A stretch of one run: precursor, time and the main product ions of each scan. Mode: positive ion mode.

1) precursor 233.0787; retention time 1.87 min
	107.050: 9
	135.045: 9
	181.050: 11
	181.087: 10
	197.023: 11
	205.112: 13
	215.019: 8
	217.107: 46
	217.151: 14
	233.080: 100

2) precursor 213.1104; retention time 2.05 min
	137.062: 8
	151.074: 10
	167.145: 7
	168.100: 9
	194.079: 10
	195.062: 11
	195.117: 9
	196.099: 9
	197.114: 8
	213.109: 100

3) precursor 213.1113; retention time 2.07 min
	129.086: 11
	151.102: 9
	154.102: 9
	168.102: 9
	170.085: 12
	171.024: 9
	177.056: 11
	197.166: 10
	202.047: 8
	213.112: 100

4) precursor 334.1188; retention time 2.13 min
	105.033: 5
	149.059: 43
	150.061: 9
	217.104: 6
	275.110: 79
	276.113: 17
	334.119: 100

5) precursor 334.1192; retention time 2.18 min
	149.061: 16
	275.111: 89
	276.112: 11
	287.110: 5
	334.120: 100

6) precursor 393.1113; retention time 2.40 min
	195.103: 3
	247.083: 3
	251.081: 3
	258.166: 2
	265.096: 2
	317.088: 3
	335.097: 13
	336.102: 6
	391.155: 4
	393.113: 100

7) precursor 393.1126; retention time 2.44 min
	199.059: 19
	211.032: 19
	253.036: 25
	258.167: 30
	265.093: 19
	291.122: 19
	375.165: 26
	385.157: 21
	391.157: 35
	393.111: 100

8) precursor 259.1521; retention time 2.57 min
	113.106: 1
	123.081: 1
	181.128: 1
	199.093: 1
	200.039: 1
	201.111: 2
	207.136: 2
	222.119: 1
	243.050: 2
	259.151: 100

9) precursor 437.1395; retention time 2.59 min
	165.094: 3
	178.097: 3
	251.079: 5
	253.109: 4
	277.150: 4
	375.136: 3
	379.132: 13
	435.191: 10
	435.251: 3
	437.137: 100

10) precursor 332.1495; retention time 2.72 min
	127.075: 3
	149.060: 100
	150.062: 10
	241.078: 4
	273.131: 8
	313.123: 6
	314.158: 5
	315.119: 4
	315.139: 3
	330.195: 5

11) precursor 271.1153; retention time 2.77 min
	197.119: 2
	213.108: 2
	215.124: 2
	229.071: 2
	234.081: 2
	235.098: 3
	238.156: 2
	253.106: 2
	253.144: 2
	271.116: 100

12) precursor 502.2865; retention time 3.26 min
	103.039: 65
	133.085: 10
	147.065: 16
	191.089: 13
	235.120: 11
	367.192: 19
	385.203: 11
	409.249: 20
	439.250: 20
	502.285: 100

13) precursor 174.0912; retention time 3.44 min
	93.074: 5
	109.100: 5
	110.106: 4
	112.986: 4
	118.051: 5
	137.079: 4
	145.073: 10
	153.076: 4
	154.074: 13
	174.092: 100

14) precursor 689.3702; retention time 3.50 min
	273.167: 2
	343.172: 8
	345.188: 24
	365.155: 14
	366.159: 3
	367.170: 100
	368.174: 15
	369.176: 2
	689.371: 5

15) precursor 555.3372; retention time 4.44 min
	103.040: 65
	117.090: 26
	131.072: 87
	133.085: 40
	157.122: 100
	189.109: 33
	341.179: 45
	342.184: 23
	399.225: 33
	541.330: 23

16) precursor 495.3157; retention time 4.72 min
	103.075: 8
	115.077: 12
	117.092: 9
	131.070: 100
	132.074: 7
	157.121: 5
	175.134: 6
	177.113: 5
	189.112: 22
	247.153: 9

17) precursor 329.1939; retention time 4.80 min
	103.042: 2
	117.093: 2
	209.120: 2
	233.173: 2
	249.173: 2
	271.187: 2
	293.101: 1
	311.189: 1
	327.215: 2
	329.193: 100

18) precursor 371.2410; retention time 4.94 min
	130.099: 1
	175.137: 1
	194.125: 1
	327.177: 2
	329.194: 5
	330.202: 1
	369.225: 12
	371.240: 100

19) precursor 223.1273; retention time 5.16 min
	119.049: 3
	147.081: 3
	153.063: 3
	173.080: 5
	174.091: 5
	182.085: 3
	202.106: 37
	203.103: 11
	209.071: 9
	223.127: 100

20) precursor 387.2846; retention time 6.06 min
	99.080: 5
	115.078: 4
	117.091: 100
	118.095: 8
	135.102: 4
	175.133: 69
	176.137: 5
	233.175: 29
	234.178: 6
	291.218: 8

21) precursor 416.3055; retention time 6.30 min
	99.081: 6
	117.091: 100
	118.095: 8
	135.102: 7
	175.133: 57
	176.137: 6
	233.175: 32
	234.180: 5
	291.217: 10
	349.259: 6

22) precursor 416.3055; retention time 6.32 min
	99.081: 6
	115.075: 5
	117.091: 100
	118.095: 10
	135.102: 7
	146.112: 6
	175.133: 68
	176.136: 6
	233.175: 33
	291.217: 11

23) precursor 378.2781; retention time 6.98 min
	81.072: 6
	99.081: 28
	101.098: 5
	115.074: 10
	117.090: 100
	157.123: 24
	175.133: 58
	233.173: 43
	291.216: 10
	349.257: 8

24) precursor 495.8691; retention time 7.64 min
	99.081: 48
	101.096: 11
	115.075: 17
	117.091: 62
	157.122: 100
	158.124: 10
	175.133: 38
	215.164: 27
	233.174: 32
	291.216: 14

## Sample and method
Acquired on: maXis
Study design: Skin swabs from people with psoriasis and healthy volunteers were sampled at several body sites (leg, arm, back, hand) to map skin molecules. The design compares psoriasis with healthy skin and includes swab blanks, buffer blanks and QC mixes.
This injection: run type: blank
Dataset: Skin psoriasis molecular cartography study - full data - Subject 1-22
